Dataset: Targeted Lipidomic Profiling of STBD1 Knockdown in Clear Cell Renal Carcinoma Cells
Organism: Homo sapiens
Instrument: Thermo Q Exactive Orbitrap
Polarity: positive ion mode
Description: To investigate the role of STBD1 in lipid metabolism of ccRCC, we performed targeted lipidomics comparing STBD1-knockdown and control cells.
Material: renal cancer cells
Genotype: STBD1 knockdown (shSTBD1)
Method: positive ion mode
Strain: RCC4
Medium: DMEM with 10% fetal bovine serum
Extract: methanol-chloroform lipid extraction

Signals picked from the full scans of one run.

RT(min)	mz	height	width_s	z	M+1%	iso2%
11.42	854.5795	6.4e4	10	1	79	50
11.42	932.5945	5.2e4	10	-	-	-
11.42	791.5657	4.2e4	32	-	-	-
11.45	792.6325	5.3e5	6	1	49	-
11.45	824.6558	4.5e5	10	1	51	-
11.45	636.6407	3.1e5	6	1	45	-
11.45	611.5618	3.0e5	6	1	40	-
11.45	812.5939	1.8e5	11	1	50	-
11.45	809.5872	8.5e4	21	-	-	-
11.45	318.3002	3.3e4	24	-	-	-
11.45	682.6901	3.2e4	18	-	-	-
11.48	756.5907	6.0e5	21	1	40	-
11.48	693.5414	5.1e5	8	1	57	12
11.48	648.6291	3.8e5	8	1	42	-
11.48	832.6636	3.3e5	13	1	60	-
11.48	688.5876	2.8e5	8	1	43	-
11.48	1768.3484	2.3e5	8	-	-	-
11.48	918.6950	1.7e5	18	1	47	-
11.48	916.6791	1.4e5	10	1	58	-
11.48	654.5805	1.4e5	10	1	57	-
11.48	1742.3347	1.2e5	6	1	115	-
11.48	785.2328	1.1e5	6	-	-	-
11.48	810.6823	1.1e5	13	1	55	-
11.48	709.5170	1.0e5	6	-	-	-
11.48	799.6017	1.0e5	8	-	-	-
11.48	1052.6768	9.2e4	6	1	62	-
11.48	859.8099	6.3e4	46	1	51	-
11.48	832.4977	5.4e4	10	-	-	-
11.48	940.6763	4.6e4	10	-	-	-
11.48	734.7541	3.6e4	29	-	-	-
11.48	377.3264	3.6e4	29	-	-	-
11.50	954.7248	9.1e5	8	1	61	22
11.50	630.6186	7.1e5	8	1	46	-
11.50	774.5413	6.0e5	11	1	48	-
11.50	808.6214	5.2e5	10	1	54	-
11.50	1010.6913	3.5e5	6	1	57	-
11.50	801.6866	2.4e5	10	1	55	-
11.50	589.5557	2.2e5	10	1	45	-
11.50	1746.2675	1.8e5	6	1	96	60
11.50	480.3089	1.7e5	11	-	-	-
11.50	1062.7051	1.6e5	8	-	-	-
11.50	462.2981	1.4e5	8	-	-	-
11.50	369.3516	1.4e5	8	-	-	-
11.50	637.6638	1.3e5	6	-	-	-
11.50	831.6948	1.2e5	10	1	55	-
11.50	593.4553	1.2e5	6	-	-	-
11.50	535.9421	1.2e5	29	2	63	-
11.50	830.6036	1.2e5	8	1	32	-
11.50	1725.2888	1.1e5	5	-	-	-
11.50	1460.1431	1.1e5	8	1	109	51
11.50	823.6711	8.6e4	8	-	-	-
11.50	768.5252	8.0e4	6	-	-	-
11.50	910.5143	7.8e4	11	-	-	-
11.50	392.2921	7.6e4	10	-	-	-
11.50	854.6637	6.5e4	22	1	58	-
11.50	1504.1063	6.1e4	6	-	-	-
11.50	836.5093	5.2e4	13	-	-	-
11.50	1071.8795	4.9e4	13	-	-	-
11.50	488.3951	4.5e4	66	-	-	-
11.50	1526.1845	4.3e4	6	-	-	-
11.50	562.9565	3.6e4	9	-	-	-
11.50	227.2004	3.1e4	16	-	-	-
11.50	385.2944	3.1e4	13	-	-	-
11.53	822.6350	2.4e5	24	1	35	-
11.53	780.5898	1.7e5	14	1	65	-
11.53	842.5271	1.7e5	13	1	43	-
11.53	1482.1231	7.5e4	8	1	123	-
11.53	228.1957	6.4e4	48	-	-	-
11.53	802.5713	3.8e4	14	-	-	-
11.56	677.5701	4.8e5	9	1	46	14
11.56	719.5582	3.7e5	8	1	53	-
11.56	928.7091	3.5e5	6	1	56	-
11.56	604.6032	2.2e5	6	1	46	-
11.56	637.5779	1.0e5	8	-	-	-
11.56	623.6447	7.2e4	6	-	-	-
11.56	459.2494	4.7e4	21	-	-	-
11.56	942.6946	3.1e4	9	-	-	-
11.58	651.5324	8.1e5	8	1	50	-
11.58	800.6528	6.7e5	24	1	52	-
11.58	625.5174	2.3e5	6	1	45	-
11.58	714.6037	2.1e5	8	-	-	-
11.58	668.5960	5.3e4	6	-	-	-
11.58	385.3503	3.1e4	13	-	-	-
11.61	1160.0043	8.7e5	8	1	77	28
11.61	1136.8045	5.0e5	6	1	75	29
11.61	607.4704	4.6e5	6	1	31	-
11.61	1158.7862	4.6e5	8	1	73	25
11.61	629.5507	3.2e5	6	-	-	-
11.61	551.5038	2.9e5	6	-	-	-
11.61	659.4840	2.4e5	8	-	-	-
11.61	728.5572	1.8e5	10	1	54	-
11.61	586.5413	1.6e5	6	-	-	-
11.61	563.6245	1.6e5	6	1	41	-
11.61	650.6452	1.5e5	6	-	-	-
11.61	565.5560	5.7e4	8	-	-	-
11.61	800.5551	4.5e4	26	-	-	-
11.61	246.2425	3.8e4	8	-	-	-
11.61	285.2425	3.3e4	19	-	-	-
11.63	1186.0194	4.4e5	6	1	77	29
11.63	872.6397	3.4e5	14	1	51	-
11.63	313.2736	2.9e5	13	1	22	-
11.63	903.6548	2.5e5	11	1	52	-
11.63	758.6040	1.6e5	13	1	48	-
11.63	893.6251	1.1e5	10	-	-	-
11.63	894.6236	1.1e5	13	1	82	-
11.63	663.6760	8.5e4	26	-	-	-
11.63	920.6434	4.4e4	18	-	-	-
11.63	768.5537	3.4e4	17	-	-	-
11.66	846.6228	7.4e5	14	1	46	15
11.66	1110.7880	2.3e5	6	1	69	-
11.66	577.5200	1.5e5	8	-	-	-
11.66	778.5734	1.5e5	21	1	45	-
11.66	1133.7735	1.4e5	6	-	-	-
11.66	661.6134	8.5e4	11	-	-	-
11.66	844.5403	7.7e4	8	-	-	-
11.66	852.6424	6.7e4	14	-	-	-
11.66	662.6165	6.0e4	10	-	-	-
11.66	408.4132	5.9e4	37	-	-	-
11.66	703.5788	5.0e4	29	-	-	-
11.66	581.6348	4.9e4	13	-	-	-
11.66	799.7884	4.1e4	55	-	-	-
11.66	876.6849	3.8e4	26	-	-	-
11.69	809.6519	8.7e5	11	1	45	14
11.69	633.4858	8.4e5	10	1	39	9
11.69	662.5722	7.6e5	6	1	39	12
11.69	754.5722	6.7e5	11	1	45	-
11.69	1212.0355	6.0e5	6	1	71	38
11.69	612.5567	5.2e5	8	1	47	-
11.69	812.6163	4.4e5	13	1	49	-
11.69	651.5544	3.1e5	6	1	43	-
11.69	341.3050	2.6e5	8	-	-	-
11.69	685.5001	2.1e5	10	1	38	-
11.69	683.5014	1.8e5	8	-	-	-
11.69	591.5708	1.5e5	10	1	53	-
11.69	661.5194	1.0e5	6	-	-	-
11.69	675.4703	8.6e4	6	-	-	-
11.69	890.5871	7.3e4	17	1	61	-
11.69	971.6415	6.9e4	14	1	81	-
11.69	679.4824	6.9e4	8	-	-	-
11.69	795.6469	5.2e4	24	-	-	-
11.69	243.1227	4.0e4	33	-	-	-
11.69	311.2579	3.8e4	26	-	-	-
11.69	285.2060	3.7e4	51	-	-	-
11.69	217.1949	3.1e4	28	-	-	-
11.72	693.5425	7.5e5	6	1	39	12
11.72	625.6413	4.9e5	8	1	45	-
11.72	739.7168	3.9e5	11	1	45	14
11.72	688.5866	3.6e5	6	1	41	-
11.72	339.2894	3.5e5	13	1	28	-
11.72	693.5659	2.5e5	11	1	43	-
11.72	776.5543	2.3e5	13	1	39	-
11.72	868.6051	2.1e5	16	1	58	20
11.72	633.6122	1.5e5	6	-	-	-
11.72	337.8496	9.9e4	8	2	50	-
11.72	716.7336	9.6e4	8	-	-	-
11.72	874.6351	9.0e4	11	-	-	-
11.72	786.6372	8.9e4	17	-	-	-
11.72	743.7508	6.4e4	6	-	-	-
11.72	664.6785	5.6e4	26	-	-	-
11.72	575.5019	5.1e4	18	-	-	-
11.72	854.6060	3.7e4	11	-	-	-
11.72	1458.4462	3.6e4	6	-	-	-
11.72	215.1277	3.1e4	16	-	-	-
11.74	838.6306	7.9e5	16	1	52	-
11.74	638.5728	5.6e5	8	1	39	-
11.74	1238.0511	2.8e5	8	1	73	41
11.74	649.6610	1.0e5	6	-	-	-
11.74	603.5360	9.6e4	10	1	38	-
11.74	1148.8006	7.2e4	8	-	-	-
11.74	907.6206	6.1e4	11	-	-	-
11.74	914.6623	5.2e4	13	-	-	-
11.74	878.6410	4.7e4	10	-	-	-
11.74	745.7631	4.3e4	8	-	-	-
11.74	234.2216	3.5e4	22	-	-	-
11.74	803.7830	3.1e4	11	-	-	-
11.77	659.5018	6.2e5	10	1	48	16
11.77	677.5705	2.3e5	8	-	-	-
11.77	892.6797	1.9e5	19	1	53	-
11.77	1264.0675	1.7e5	6	1	113	-
11.77	288.9219	1.2e5	24	-	-	-
11.77	226.9514	9.6e4	22	-	-	-
11.77	711.5165	9.5e4	8	1	50	-
11.77	675.5542	7.5e4	13	-	-	-
11.77	440.4291	4.5e4	38	-	-	-
11.77	896.5886	3.6e4	11	-	-	-
11.79	820.6637	5.5e5	6	1	45	-
11.79	864.6462	4.6e5	19	1	55	-
11.79	771.6388	2.0e5	8	-	-	-
11.79	798.6818	2.0e5	6	1	58	-
11.79	1144.7719	1.2e5	5	1	76	-
11.79	552.5724	1.0e5	6	-	-	-
11.79	1123.7926	8.2e4	6	-	-	-
11.79	601.5179	7.7e4	8	-	-	-
11.79	923.6091	4.7e4	8	-	-	-
11.82	550.6294	8.5e5	6	1	37	9
11.82	794.6477	1.3e5	6	-	-	-
11.82	906.6182	1.1e5	14	-	-	-
11.82	932.6334	8.2e4	9	1	61	-
11.82	216.9227	3.7e4	9	-	-	-
11.85	637.6613	3.5e5	8	1	46	-
11.85	389.4094	5.5e4	39	-	-	-
11.85	704.6170	4.6e4	6	-	-	-
11.87	656.5962	1.4e5	6	-	-	-
11.87	693.6660	5.2e4	6	-	-	-
11.90	602.5878	6.3e5	6	1	45	-
11.90	620.5983	6.2e5	6	1	41	-
11.90	651.5543	5.1e5	6	1	46	-
11.90	634.6134	1.4e5	8	-	-	-
11.90	633.6664	1.3e5	6	1	42	-
11.90	698.2553	7.9e4	6	-	-	-
11.90	731.7146	4.8e4	18	-	-	-
11.90	299.2217	3.9e4	77	-	-	-
11.93	594.5827	8.3e5	6	1	51	10
11.93	948.7354	6.6e5	6	1	62	17
11.93	854.7202	6.0e5	6	1	52	-
11.93	970.7176	4.2e5	6	1	68	-
11.93	911.8024	2.9e5	6	-	-	-
11.93	900.6511	2.9e5	8	1	57	-
11.93	868.7349	2.3e5	6	-	-	-
11.93	624.6294	2.2e5	6	-	-	-
11.93	578.5874	2.1e5	10	-	-	-
11.93	748.5852	2.0e5	8	1	54	-
11.93	638.6191	1.5e5	6	-	-	-
11.93	762.6374	1.5e5	15	1	49	25
11.93	897.7861	1.4e5	6	-	-	-
11.93	890.6231	1.3e5	8	1	76	-
11.93	831.6611	1.3e5	6	-	-	-
11.93	208.1621	1.2e5	6	-	-	-
11.93	664.5895	1.1e5	6	-	-	-
11.93	388.9078	1.1e5	40	-	-	-
11.93	681.6871	8.6e4	6	-	-	-
11.93	890.6616	8.1e4	21	-	-	-
11.93	264.2683	7.8e4	6	-	-	-
11.93	845.6723	7.7e4	29	-	-	-
11.93	895.6411	7.1e4	15	-	-	-
11.93	867.6595	7.0e4	15	-	-	-
11.93	459.2494	5.3e4	23	-	-	-
11.93	1649.3050	5.3e4	6	-	-	-
11.93	428.3850	5.3e4	18	-	-	-
11.93	227.1275	4.8e4	29	-	-	-
11.93	736.5435	4.8e4	15	-	-	-
11.95	868.6799	6.1e5	11	1	48	17
11.95	727.5854	1.3e5	5	-	-	-
11.95	1620.3461	1.3e5	6	1	45	-
11.95	788.6533	1.2e5	13	-	-	-
11.95	776.8088	1.1e5	49	-	-	-
11.95	826.6679	1.1e5	34	1	53	-
11.95	633.5819	8.5e4	11	1	40	-
11.95	754.6174	7.5e4	19	-	-	-
11.95	785.6278	4.0e4	24	-	-	-
11.95	249.1847	3.8e4	42	-	-	-
11.95	239.2005	3.7e4	99	-	-	-
11.95	318.3003	3.7e4	28	-	-	-
11.95	576.4186	3.4e4	18	-	-	-
11.95	628.5003	3.1e4	67	-	-	-
11.98	604.6034	7.0e5	7	1	49	-
11.98	622.6139	5.2e5	7	1	43	-
11.98	1591.3129	5.0e5	5	-	-	-
11.98	677.5699	4.3e5	8	1	61	-
11.98	828.7063	2.0e5	7	-	-	-
11.98	874.6352	1.8e5	8	-	-	-
11.98	885.7861	1.4e5	5	-	-	-
12.01	669.6653	5.9e5	8	1	42	-
12.01	822.6283	5.2e5	8	1	47	39
12.01	690.6515	2.7e5	8	1	57	-
12.01	796.5831	2.7e5	13	1	44	11
12.01	1452.2568	2.3e5	11	1	93	57
12.01	704.6676	1.8e5	6	1	43	-
12.01	744.5913	1.7e5	16	1	53	-
12.01	1008.7323	1.5e5	5	-	-	-
12.01	818.5634	1.1e5	11	1	67	-
12.01	986.7519	1.1e5	6	-	-	-
12.01	747.7341	9.7e4	6	1	62	-
12.01	864.6059	9.4e4	8	-	-	-
12.01	733.7191	9.0e4	6	-	-	-
12.01	659.5975	6.3e4	8	-	-	-
12.01	1339.8848	5.4e4	6	-	-	-
12.01	886.5558	5.2e4	10	-	-	-
12.01	1361.8665	3.7e4	6	-	-	-
12.04	858.6805	2.7e5	8	1	49	15
12.04	684.5697	2.2e5	8	1	44	-
12.04	1314.2034	1.3e5	6	-	-	-
12.04	844.5789	1.1e5	13	1	50	-
12.04	366.1397	6.5e4	6	-	-	-
12.04	891.6654	4.6e4	24	-	-	-
12.06	602.5880	4.2e5	8	-	-	-
12.06	620.5987	4.0e5	8	-	-	-
12.06	687.6567	2.2e5	7	1	48	-
12.06	905.6701	1.3e5	11	1	50	-
12.06	808.6225	1.0e5	8	1	43	-
12.06	894.6951	9.0e4	33	1	76	-
12.06	777.8121	6.1e4	68	-	-	-
12.06	912.5689	4.0e4	15	1	67	-
12.09	982.7178	2.9e5	6	1	59	-
12.09	960.7362	2.6e5	6	1	56	-
12.09	822.5980	1.6e5	18	1	48	-
12.09	812.6696	9.3e4	6	-	-	-
12.09	1097.7599	4.0e4	6	-	-	-
12.09	896.6453	3.8e4	8	-	-	-
12.09	627.5327	3.4e4	10	-	-	-
12.12	789.6862	6.2e5	11	1	47	14
12.12	779.5120	2.1e5	8	1	71	27
12.12	826.6327	1.5e5	15	1	52	-
12.12	675.5334	1.3e5	6	1	58	-
12.12	703.5861	1.1e5	8	1	33	-
12.12	537.6092	1.1e5	6	1	43	-
12.12	691.5082	6.8e4	6	-	-	-
12.12	879.6576	3.2e4	11	-	-	-
12.14	767.6037	6.4e4	6	-	-	-
12.14	742.6835	4.8e4	8	-	-	-
12.14	703.7196	4.6e4	8	-	-	-
12.17	605.5127	1.9e5	8	1	40	-
12.17	827.7032	1.0e5	13	-	-	-
12.17	563.6251	6.4e4	8	1	35	-
12.20	669.5441	7.8e5	8	1	44	11
12.20	685.5182	1.7e5	8	1	43	-
12.20	664.5889	1.6e5	8	1	42	-
12.20	651.6773	7.5e4	7	-	-	-
12.20	552.5727	3.7e4	7	-	-	-
12.23	631.5285	4.4e5	10	1	44	9
12.23	1199.8149	9.6e4	7	1	56	-
12.23	647.5026	8.3e4	10	1	41	-
12.23	1177.8329	6.6e4	7	1	71	-
12.23	784.6228	5.3e4	10	-	-	-
12.25	649.6981	1.2e5	7	1	52	-
12.25	1162.8196	9.7e4	7	1	65	-
12.25	1184.8031	8.8e4	7	1	74	-
12.25	876.6863	5.7e4	15	1	68	-
12.25	653.5484	4.0e4	23	-	-	-
12.28	801.6869	3.4e5	12	1	57	16
12.28	657.5441	2.2e5	8	1	42	-
12.28	694.6121	7.0e4	8	-	-	-
12.28	690.6376	5.9e4	8	-	-	-
12.28	810.6386	3.4e4	10	-	-	-
12.31	850.6542	7.0e5	6	1	50	20
12.31	596.5984	5.8e5	6	1	38	-
12.31	618.5804	5.4e5	6	1	44	-
12.31	632.6347	4.7e5	8	1	54	-
12.31	644.5961	4.5e5	8	1	40	-
12.31	1118.7940	4.3e5	8	1	67	-
12.31	622.6142	3.7e5	6	1	36	-
12.31	668.6558	3.4e5	6	1	53	-
12.31	935.7071	1.5e5	8	1	51	-
12.31	1226.7745	1.3e5	8	1	69	-
12.31	902.6675	1.3e5	8	1	57	-
12.31	823.6696	1.3e5	12	1	35	-
12.31	856.6799	1.2e5	13	1	61	-
12.31	974.7509	8.9e4	8	1	64	-
12.31	892.6390	8.4e4	10	1	54	-
12.31	830.6660	7.5e4	20	1	54	-
12.31	957.6879	4.7e4	7	-	-	-
12.31	707.4924	3.8e4	52	-	-	-
12.31	878.6596	3.1e4	8	-	-	-
12.34	677.5481	3.5e5	8	1	58	-
12.34	683.6816	2.3e5	7	1	41	-
12.34	800.6539	2.0e5	16	1	31	-
12.34	1216.7456	1.1e5	8	1	76	57
12.34	508.5457	9.0e4	7	-	-	-
12.34	593.5984	8.0e4	8	-	-	-
12.34	672.5930	7.0e4	5	-	-	-
12.34	473.2654	6.1e4	11	-	-	-
12.34	693.5228	5.8e4	7	-	-	-
12.34	822.6362	4.4e4	15	-	-	-
12.36	624.6296	7.1e5	6	1	42	9
12.36	824.6383	3.0e5	6	1	41	-
12.36	666.6397	1.1e5	6	-	-	-
12.36	876.6492	8.8e4	8	-	-	-
12.36	866.6238	6.8e4	6	1	47	-
12.39	688.6218	2.3e5	6	1	42	-
12.39	860.6951	5.9e4	12	1	51	-
12.39	731.7507	4.8e4	8	-	-	-
12.39	440.2172	3.5e4	52	-	-	-
12.42	616.6037	4.9e5	8	1	46	-
12.42	634.6143	4.8e5	8	1	43	-
12.42	873.2685	2.4e5	7	1	84	76
12.42	648.6297	2.3e5	13	1	52	-
12.42	670.6116	2.1e5	16	1	54	11
12.42	635.6819	1.3e5	8	-	-	-
12.42	850.6303	6.4e4	7	-	-	-
12.42	605.6352	4.3e4	7	-	-	-
12.42	220.9346	4.2e4	57	-	-	-
12.42	420.8856	3.2e4	28	-	-	-
12.44	846.6790	8.6e5	8	1	60	17
12.44	824.6993	2.7e5	8	1	60	-
12.44	806.6877	1.2e5	8	1	49	-
12.44	901.6702	6.6e4	8	-	-	-
12.44	362.9265	6.1e4	15	-	-	-
12.44	962.7528	5.0e4	7	-	-	-
12.44	239.2249	4.4e4	36	-	-	-
12.47	695.5613	1.6e5	8	1	44	-
12.47	779.5112	1.4e5	8	1	55	-
12.47	598.5931	5.8e4	7	-	-	-
12.47	690.6043	5.6e4	8	-	-	-
12.50	630.5807	2.8e5	7	1	48	-
12.50	669.5441	2.4e5	8	1	42	-
12.50	814.6336	1.1e5	16	1	53	-
12.50	651.5336	1.1e5	7	-	-	-
12.50	590.5885	1.1e5	7	1	48	-
12.50	608.5989	8.8e4	7	-	-	-
12.53	798.6831	9.1e5	7	1	52	16
